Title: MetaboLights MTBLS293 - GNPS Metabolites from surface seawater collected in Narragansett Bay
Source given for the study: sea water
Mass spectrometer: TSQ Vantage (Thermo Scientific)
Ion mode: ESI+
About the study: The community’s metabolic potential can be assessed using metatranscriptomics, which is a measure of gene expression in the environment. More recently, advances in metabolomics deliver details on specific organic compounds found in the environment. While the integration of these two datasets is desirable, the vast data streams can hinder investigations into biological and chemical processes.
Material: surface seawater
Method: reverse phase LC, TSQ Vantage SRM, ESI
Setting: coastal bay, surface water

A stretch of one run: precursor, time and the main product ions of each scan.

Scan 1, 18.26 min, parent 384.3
367.1   100;
318.2   77;
303.4   69;
300.3   67;
349.2   48;
204.0   37;
295.3   34;
251.9   30;
285.4   30;
306.8   29;
367.9   26;
267.0   25;
230.2   23;
292.0   21;
286.4   20;
262.5   20;
349.8   19;
324.0   18;
342.3   17;
341.6   17;
322.2   16;
201.3   13

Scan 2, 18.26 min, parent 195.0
153.9   100;
177.0   20;
134.9   17;
195.0   11;
167.2   9;
152.9   8;
133.1   6;
174.2   4;
138.0   4;
58.0   4;
159.1   3;
136.1   3

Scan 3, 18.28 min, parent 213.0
166.8   100;
195.1   72;
94.0   23;
171.9   22;
119.0   21;
88.0   20;
163.2   17;
192.0   15;
157.1   15;
177.1   12;
169.2   12;
185.2   10;
170.2   10;
213.2   10;
171.1   7;
201.5   6;
153.1   5;
203.5   5;
198.1   5;
181.2   4;
183.5   4;
81.0   4

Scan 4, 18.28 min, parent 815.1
815.4   100;
796.1   47;
577.4   45;
463.0   45;
644.6   42;
386.1   38;
734.4   15;
675.2   7;
565.2   5

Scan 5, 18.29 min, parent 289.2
271.0   100;
256.9   47;
247.9   31;
215.0   11;
266.8   9;
247.2   9;
231.2   9;
221.0   8;
233.2   7;
217.3   7;
289.4   7;
252.9   7;
227.1   6;
225.2   6;
240.7   5;
269.0   5;
228.5   4;
229.3   4;
213.1   4;
119.1   3

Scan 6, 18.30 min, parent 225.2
99.9   100;
225.0   55;
207.1   19;
143.0   10;
210.1   9;
126.0   6;
108.9   6;
122.9   6;
183.9   5;
82.9   4;
110.9   4;
193.1   3;
127.0   3;
151.0   3;
165.0   3

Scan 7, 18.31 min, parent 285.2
267.1   100;
249.3   14;
240.2   10;
157.0   10;
285.3   9;
266.5   8;
239.0   8;
264.5   5;
242.2   4;
175.1   4;
225.0   3;
243.1   3

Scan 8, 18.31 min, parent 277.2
171.2   100;
259.1   84;
235.2   31;
231.1   21;
235.9   19;
241.0   19;
277.1   17;
245.1   14;
217.1   9;
215.3   8;
159.2   8;
149.1   8;
219.4   6;
255.2   6;
204.9   6;
157.1   6;
213.4   5;
135.1   5;
163.0   5;
250.0   5;
216.5   4;
234.3   4

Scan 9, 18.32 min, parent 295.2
277.1   100;
253.9   17;
295.3   10;
259.0   10;
211.1   10;
277.9   9;
274.3   9;
249.0   8;
217.0   8;
237.0   6;
239.1   6;
225.1   5;
267.0   5;
263.4   3;
236.1   3

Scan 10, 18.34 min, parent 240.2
223.1   100;
187.1   37;
222.2   27;
205.1   18;
94.9   10;
240.2   6;
161.1   4;
177.1   4;
163.2   3;
121.1   3;
195.2   3

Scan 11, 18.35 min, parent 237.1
219.0   100;
195.8   21;
191.1   20;
237.2   16;
159.0   14;
183.2   14;
161.0   12;
163.2   9;
175.2   9;
195.2   8;
209.0   6;
181.0   6;
127.0   6;
153.2   5;
201.1   4;
222.1   3;
135.0   3;
83.1   3

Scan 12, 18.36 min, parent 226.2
99.9   100;
101.0   75;
226.1   50;
184.8   11;
127.1   10;
208.1   9;
126.0   9;
144.2   9;
143.1   7;
214.3   6;
183.9   5;
205.4   5;
198.1   4

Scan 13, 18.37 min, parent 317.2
300.1   100;
301.1   27;
282.4   25;
230.3   23;
188.0   19;
264.1   18;
272.4   15;
281.2   12;
237.3   7;
205.4   6;
147.9   6;
246.4   6;
303.1   6;
228.2   6;
241.2   6;
212.9   6;
286.1   5;
218.2   5;
287.3   5;
141.7   4;
274.2   4;
306.5   4

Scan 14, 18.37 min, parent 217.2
217.2   100;
199.0   94;
175.9   62;
175.1   28;
196.0   26;
189.1   24;
173.1   22;
190.3   20;
172.0   19;
185.1   17;
134.9   16;
171.0   15;
127.1   15;
204.9   15;
123.1   13;
156.8   13;
119.1   11;
73.0   11;
145.1   10;
161.0   9;
109.0   9;
111.0   9

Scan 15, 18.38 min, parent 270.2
225.2   100;
252.1   61;
270.2   60;
166.1   10;
234.4   8;
241.8   6;
161.2   6;
238.3   6;
200.3   4;
228.9   4;
229.7   3;
186.0   3;
227.1   3

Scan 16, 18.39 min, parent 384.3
349.0   100;
366.8   40;
339.3   37;
331.0   28;
270.2   27;
281.2   26;
201.0   25;
255.2   22;
316.2   21;
317.2   19;
340.4   19;
366.2   16;
152.9   15;
375.3   14;
321.2   14;
214.9   14;
335.1   13;
361.1   12;
299.1   12;
235.1   12;
121.3   10;
327.3   10

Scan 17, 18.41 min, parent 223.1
177.0   100;
205.1   81;
202.0   30;
182.0   26;
163.1   24;
181.1   22;
207.1   19;
223.1   17;
187.1   15;
195.2   13;
217.5   10;
202.6   8;
210.8   8;
134.9   7;
71.9   7;
214.6   6;
166.9   6;
146.9   5;
206.3   5;
169.3   5;
145.0   5;
108.9   4

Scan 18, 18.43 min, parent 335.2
317.1   100;
299.3   38;
289.0   20;
221.1   16;
149.1   16;
281.3   16;
241.1   14;
315.0   13;
197.1   11;
323.1   9;
243.3   9;
294.6   8;
121.2   8;
335.3   8;
223.2   7;
292.4   6;
185.0   6;
188.3   6;
117.1   5;
271.3   4;
205.1   4;
145.5   4

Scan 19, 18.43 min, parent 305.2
287.1   100;
305.2   85;
269.1   24;
245.1   18;
205.0   17;
253.5   16;
200.2   13;
263.9   11;
221.4   10;
241.2   10;
136.2   9;
277.2   8;
168.3   8;
193.3   7;
207.0   7;
249.2   7;
109.0   7;
204.1   6;
226.6   6;
159.1   6;
250.3   5;
284.2   5

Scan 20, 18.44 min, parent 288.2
288.2   100;
270.1   61;
270.8   54;
210.9   44;
242.5   35;
273.1   25;
228.1   20;
276.4   20;
190.1   14;
239.0   14;
255.9   12;
229.0   11;
225.1   11;
189.2   9;
230.5   9;
213.2   9;
246.6   7;
157.2   7;
193.2   7;
119.1   7;
166.2   6;
221.0   6

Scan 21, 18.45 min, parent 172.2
172.0   100;
130.1   41;
116.0   15;
89.0   3;
90.0   3;
155.1   2;
125.9   2;
60.0   1

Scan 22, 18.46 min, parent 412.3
299.2   100;
394.3   62;
393.7   52;
281.1   49;
317.3   46;
251.2   43;
183.2   42;
368.1   41;
366.8   40;
331.1   39;
370.5   36;
301.3   28;
285.2   28;
395.3   24;
384.8   19;
245.2   17;
269.0   17;
219.0   16;
277.1   16;
327.5   14;
159.0   13;
377.0   13

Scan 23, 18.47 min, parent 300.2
282.2   100;
300.2   98;
282.9   59;
259.1   38;
264.3   31;
250.9   18;
255.2   16;
185.0   13;
283.4   11;
281.1   10;
213.9   10;
227.2   9;
254.2   8;
211.1   8;
265.3   8;
135.2   7;
132.0   7;
186.3   7;
156.2   6;
167.2   6;
212.0   6;
178.2   5

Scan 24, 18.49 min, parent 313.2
295.1   100;
313.4   28;
179.2   23;
277.2   21;
205.0   20;
281.2   19;
207.2   18;
262.2   15;
229.2   15;
239.0   13;
309.4   12;
267.3   9;
254.5   8;
271.7   8;
268.0   7;
195.2   7;
253.3   7;
251.0   6;
263.4   6;
294.6   6;
189.0   6;
284.9   5

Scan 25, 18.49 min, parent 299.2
281.2   100;
263.3   29;
229.2   25;
239.2   24;
253.1   19;
199.2   16;
225.3   13;
165.1   11;
221.3   11;
257.3   9;
185.0   8;
197.2   7;
183.1   6;
211.3   6;
147.1   6;
227.3   5;
171.1   5;
271.1   5;
201.0   4;
270.2   4;
299.2   4;
145.2   4

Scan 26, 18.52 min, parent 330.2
330.2   100;
313.2   98;
285.0   85;
312.3   74;
318.2   72;
271.4   51;
284.1   50;
266.9   44;
288.4   35;
274.2   29;
136.9   24;
229.1   23;
306.8   22;
171.8   20;
257.2   19;
270.8   19;
248.1   16;
249.7   15;
289.2   14;
293.8   12;
270.0   10;
163.1   9

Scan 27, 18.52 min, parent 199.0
199.1   100;
97.0   71;
82.9   60;
107.0   51;
121.0   51;
157.9   47;
81.0   37;
95.0   35;
68.8   32;
114.0   27;
181.1   26;
111.0   25;
100.0   22;
92.9   21;
163.1   21;
78.9   20;
128.0   19;
139.0   17;
86.0   14;
180.1   13;
125.0   11;
66.8   10

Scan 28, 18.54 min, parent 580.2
559.6   100;
539.1   41;
545.0   34;
257.4   27;
548.1   26;
425.2   22;
523.0   19;
558.8   19;
462.4   14;
252.1   14;
272.2   14;
570.7   13;
439.2   8;
447.4   6;
495.1   6;
459.3   4

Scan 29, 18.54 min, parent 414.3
312.9   100;
369.0   32;
207.2   18;
372.6   10;
215.0   8;
396.8   8;
404.4   6;
287.1   5;
351.4   5;
302.2   4;
269.9   4;
301.1   3;
316.4   3

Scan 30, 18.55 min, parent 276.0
257.1   100;
258.1   95;
234.9   86;
215.2   34;
216.3   31;
239.1   30;
234.2   29;
276.3   24;
231.0   20;
240.2   17;
217.1   16;
197.0   15;
175.0   14;
248.2   13;
259.1   13;
191.9   13;
158.3   13;
106.7   11;
160.6   11;
172.1   10;
256.3   9;
247.2   8

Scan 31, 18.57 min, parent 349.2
331.1   100;
299.1   58;
313.4   35;
281.3   29;
317.3   27;
349.2   16;
253.1   12;
263.3   9;
203.3   8;
307.2   7;
243.0   6;
245.1   6;
145.0   6;
225.1   6;
185.2   5;
233.1   5;
303.3   5;
331.8   5;
275.0   4;
277.3   4;
316.7   4;
189.2   4

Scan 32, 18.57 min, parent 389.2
319.1   100;
291.2   67;
389.2   64;
371.0   44;
372.2   33;
353.2   28;
219.1   22;
371.6   18;
279.2   17;
380.0   15;
354.4   14;
307.5   13;
348.0   13;
357.2   12;
167.2   11;
342.8   10;
370.3   9;
172.8   9;
289.2   7;
215.0   7;
273.2   6;
294.2   6

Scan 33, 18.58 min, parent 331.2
299.1   100;
313.1   63;
271.1   47;
281.2   40;
295.2   23;
263.4   14;
183.2   10;
330.8   9;
139.1   8;
303.0   8;
215.2   8;
253.2   8;
285.2   8;
187.0   7;
219.1   7;
197.2   7;
229.0   6;
199.0   6;
207.1   6;
203.3   6;
211.1   6;
257.2   6

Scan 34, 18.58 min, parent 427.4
269.1   100;
287.1   50;
409.1   24;
129.1   17;
301.1   11;
249.3   8;
410.5   7;
205.2   6;
268.3   6;
303.7   6;
389.0   6;
147.1   5;
369.4   5;
140.8   5;
251.2   5;
308.9   4;
406.8   4;
344.6   4

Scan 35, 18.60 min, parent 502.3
467.2   100;
484.7   74;
323.3   53;
398.2   27;
483.7   22;
492.8   15;
421.1   13;
213.2   10;
231.3   8;
249.1   8;
433.1   7;
169.0   7;
429.3   6;
316.9   6;
439.3   5;
349.1   5;
331.5   4;
456.2   4;
438.7   4;
329.2   4

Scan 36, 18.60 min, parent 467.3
305.3   100;
213.2   84;
449.3   73;
431.3   40;
171.0   35;
321.3   30;
229.1   29;
231.0   29;
157.1   28;
339.5   24;
211.1   24;
223.1   22;
225.2   22;
458.4   21;
227.2   20;
187.2   19;
237.3   17;
389.3   17;
448.8   16;
243.2   14;
454.8   14;
279.3   13

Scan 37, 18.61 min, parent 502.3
468.3   100;
485.2   51;
485.8   26;
494.0   23;
324.2   23;
467.4   18;
279.2   15;
403.2   13;
323.0   12;
443.3   10;
417.3   9;
255.1   9;
318.3   9;
214.2   7;
486.3   7;
312.5   6;
232.1   6;
421.4   6;
273.0   6;
369.1   5;
399.3   5;
317.0   5

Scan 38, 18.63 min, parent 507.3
489.3   100;
345.1   65;
259.1   64;
401.3   40;
471.1   39;
507.2   38;
203.1   35;
424.7   19;
185.0   18;
327.1   17;
390.6   16;
450.1   15;
408.2   14;
285.3   13;
497.9   9;
446.9   7;
462.0   6;
450.9   5;
376.2   5;
183.2   4;
192.9   4;
179.2   4

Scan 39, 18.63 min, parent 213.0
195.0   100;
167.1   23;
171.1   14;
213.1   11;
127.1   9;
172.0   7;
119.0   6;
177.1   6;
192.2   5;
157.3   5;
170.6   5;
93.9   5;
185.2   5;
163.0   4;
183.9   3

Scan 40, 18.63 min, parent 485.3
467.0   100;
467.8   39;
405.1   27;
449.3   24;
323.4   23;
194.9   17;
227.3   16;
439.3   16;
441.1   15;
286.2   10;
407.6   10;
468.4   8;
403.0   8;
322.3   8;
216.8   8;
427.4   8;
448.8   8;
469.7   8;
485.6   7;
385.5   7;
207.4   6;
276.9   6

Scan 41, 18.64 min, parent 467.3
305.2   100;
213.1   52;
449.1   45;
306.2   39;
231.0   28;
450.1   25;
225.1   23;
214.1   21;
431.3   17;
185.2   15;
169.2   14;
145.1   14;
173.1   13;
229.0   13;
232.3   12;
237.1   12;
211.1   11;
171.0   9;
293.3   9;
247.1   8;
187.1   8;
209.1   8

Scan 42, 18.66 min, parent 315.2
297.1   100;
185.1   26;
241.1   26;
279.1   25;
181.2   25;
269.2   22;
201.1   17;
261.3   17;
315.1   17;
249.1   16;
207.1   13;
166.9   13;
161.1   13;
251.1   10;
259.2   9;
235.2   8;
119.1   7;
233.0   7;
157.1   7;
237.2   6;
143.1   6;
270.5   5

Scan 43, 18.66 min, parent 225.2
100.0   100;
225.1   12;
183.9   12;
207.1   12;
143.1   6;
82.9   5;
166.2   4;
126.1   4;
175.2   4;
197.0   4;
193.0   3

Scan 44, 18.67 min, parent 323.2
231.1   100;
305.2   78;
213.2   75;
323.2   15;
203.2   12;
133.1   12;
268.1   10;
189.1   7;
249.0   7;
147.1   7;
277.1   7;
171.2   6;
223.2   5;
135.1   5;
281.0   5;
221.2   4;
279.3   4;
104.9   4;
263.1   4;
207.1   4;
215.4   3;
187.1   3

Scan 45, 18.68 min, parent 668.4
633.2   100;
327.2   85;
651.0   70;
471.3   54;
632.0   45;
303.2   39;
488.5   38;
453.4   38;
216.9   30;
652.4   29;
612.1   27;
650.0   26;
626.2   25;
309.5   22;
308.9   21;
636.2   20;
615.5   19;
543.7   13;
641.2   12;
599.3   12;
536.1   10;
568.7   8

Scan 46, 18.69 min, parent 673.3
511.3   100;
512.5   18

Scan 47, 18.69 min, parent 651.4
634.0   100;
634.7   52;
651.5   43;
607.5   28;
545.8   27;
436.1   26;
629.7   21;
278.3   17;
605.9   17;
520.8   16;
596.6   15;
616.2   14;
614.7   14;
306.5   13;
540.2   10;
213.4   7;
616.8   7;
341.0   6;
467.2   4

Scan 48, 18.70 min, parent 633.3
453.3   100;
435.3   81;
417.2   66;
309.3   51;
343.1   28;
301.1   27;
471.3   24;
614.7   24;
316.9   23;
313.3   19;
351.3   18;
303.7   16;
361.2   15;
496.7   14;
289.2   13;
245.2   13;
280.8   13;
333.4   10;
615.4   10;
423.5   10;
389.4   9;
379.3   9

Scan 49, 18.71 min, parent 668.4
472.3   100;
471.2   61;
530.2   55;
327.1   47;
615.8   43;
328.2   42;
650.9   35;
632.9   29;
236.2   28;
659.8   28;
489.9   28;
550.8   26;
384.4   21;
506.4   19;
235.1   18;
591.0   18;
401.9   15;
651.5   15;
634.2   13;
623.2   11;
369.4   10;
565.1   10

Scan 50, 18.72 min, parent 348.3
331.1   100;
330.2   40;
348.4   37;
303.0   17;
315.4   14;
302.1   11;
290.0   9;
269.1   9;
305.2   8;
206.2   7;
328.1   7;
277.1   6;
266.1   6;
289.2   6;
136.0   5;
115.3   5;
232.9   5;
312.0   4;
257.9   4;
252.9   3;
313.3   3

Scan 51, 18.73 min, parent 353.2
353.3   100;
335.1   39;
263.0   26;
290.0   25;
325.2   20;
317.2   19;
335.7   19;
293.1   19;
230.1   15;
239.2   14;
308.6   13;
307.0   13;
294.6   12;
312.0   10;
224.9   9;
272.0   9;
300.4   8;
318.2   8;
315.6   7;
259.1   6;
287.9   5;
193.1   5

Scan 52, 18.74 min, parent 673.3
511.3   100;
512.2   26;
364.9   6;
513.4   5

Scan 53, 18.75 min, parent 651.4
634.9   100;
607.2   28;
635.4   23;
211.9   22;
325.9   20;
327.2   17;
235.1   14;
382.3   13;
355.3   13;
320.3   13;
617.2   9;
432.8   8;
539.6   7;
445.1   5;
383.0   5;
573.4   4;
289.0   3

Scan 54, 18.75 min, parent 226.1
226.1   100;
100.0   64;
208.0   23;
184.8   22;
101.0   19;
143.0   15;
126.0   9;
170.0   9;
198.4   7;
144.2   6;
136.9   5;
211.2   5;
179.9   5;
183.9   4;
209.2   4;
120.0   4;
127.2   3;
151.0   3;
82.9   3;
205.1   3;
114.2   3;
149.2   2

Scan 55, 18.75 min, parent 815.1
815.3   100;
797.3   62;
679.0   56;
583.4   37;
754.6   5

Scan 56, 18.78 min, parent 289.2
271.1   100;
247.2   30;
247.9   28;
220.9   21;
253.0   19;
289.1   17;
231.2   17;
242.9   13;
194.9   10;
211.2   10;
189.0   9;
274.2   8;
229.4   7;
249.0   7;
246.0   7;
107.0   7;
161.1   7;
215.3   6;
244.2   6;
268.6   6;
172.9   6;
270.5   6

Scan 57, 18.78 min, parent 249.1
231.1   100;
213.1   41;
195.1   20;
185.2   13;
203.1   13;
193.2   9;
205.1   7;
207.1   6;
221.0   5;
163.1   5;
249.1   4;
175.1   4;
187.3   4;
181.0   4;
135.0   3;
140.9   3;
232.2   3;
105.0   3

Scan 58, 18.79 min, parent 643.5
608.1   100;
626.2   39;
599.9   34;
626.9   27;
586.5   25;
382.5   16;
508.0   15;
407.4   14;
582.4   14;
613.8   14;
598.8   12;
561.3   11;
598.3   11;
590.2   7;
441.5   4

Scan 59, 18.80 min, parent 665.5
665.5   100;
553.2   95;
509.1   69;
465.4   47;
647.9   33;
554.1   33;
609.4   26;
554.8   25;
605.6   21;
463.3   19;
526.7   14;
619.0   14;
608.2   13;
466.3   13;
417.4   12;
552.6   11;
250.6   10;
646.8   9;
604.2   8;
509.6   8;
544.8   7;
486.9   6

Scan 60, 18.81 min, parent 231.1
213.0   100;
185.1   20;
195.0   20;
231.1   18;
171.1   15;
203.2   10;
147.2   9;
168.9   7;
148.9   6;
159.1   5;
189.0   4;
187.0   4;
161.1   3

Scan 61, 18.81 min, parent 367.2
349.2   100;
317.2   73;
335.1   65;
331.2   52;
299.2   36;
323.1   24;
284.3   21;
348.7   19;
281.1   17;
263.0   16;
325.7   16;
248.1   10;
262.2   10;
346.4   10;
244.0   9;
309.2   9;
185.0   8;
196.1   8;
179.4   8;
252.2   7;
154.2   7;
324.9   7

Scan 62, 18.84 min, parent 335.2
317.2   100;
335.3   80;
299.2   47;
149.2   38;
318.0   30;
263.1   23;
272.0   22;
289.2   17;
271.3   15;
256.1   13;
290.3   13;
308.3   12;
293.0   10;
205.2   10;
129.2   9;
300.8   9;
156.1   8;
303.4   8;
275.2   8;
153.1   8;
181.2   7;
221.3   6

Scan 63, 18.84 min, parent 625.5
589.2   100;
571.1   66;
524.1   57;
553.4   55;
606.7   38;
441.4   32;
548.1   23;
607.5   21;
571.7   20;
351.7   19;
479.7   19;
546.7   18;
440.9   18;
299.2   17;
565.2   17;
357.5   15;
297.1   15;
393.3   13;
307.1   12;
423.4   7;
205.3   6;
451.4   6
